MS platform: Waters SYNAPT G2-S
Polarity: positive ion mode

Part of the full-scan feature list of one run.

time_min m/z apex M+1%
7.26 184.878 1.0e2 -
7.27 585.304 2.5e2 -
7.27 569.335 2.1e2 -
7.27 219.893 1.4e2 -
7.28 194.111 3.4e2 -
7.28 144.975 1.8e2 -
7.28 97.984 1.5e2 -
7.28 136.914 1.3e2 -
7.28 92.959 1.3e2 -
7.30 284.235 1.8e2 -
7.30 140.990 1.1e2 -
7.31 149.016 3.2e2 -
7.31 114.958 2.2e2 -
7.31 367.265 2.0e2 -
7.31 257.097 1.5e2 -
7.31 107.078 1.2e2 -
7.31 138.963 1.0e2 -
7.32 167.911 2.7e2 -
7.32 140.062 2.5e2 -
7.32 222.954 2.2e2 -
7.32 138.956 1.1e2 -
7.32 105.947 1.1e2 -
7.34 591.374 2.5e2 -
7.34 127.025 1.7e2 -
7.35 130.959 4.0e2 -
7.35 195.907 3.2e2 -
7.35 183.107 2.5e2 -
7.35 317.048 1.7e2 -
7.35 133.079 1.4e2 -
7.35 124.958 1.2e2 -
7.37 190.927 4.0e2 -
7.37 268.907 2.9e2 -
7.37 184.106 2.8e2 -
7.37 219.055 2.4e2 -
7.37 201.881 1.6e2 -
7.41 99.962 1.9e2 -
7.41 209.110 1.4e2 -
7.42 97.954 1.5e2 -
7.42 136.924 1.3e2 -
7.42 135.985 1.2e2 -
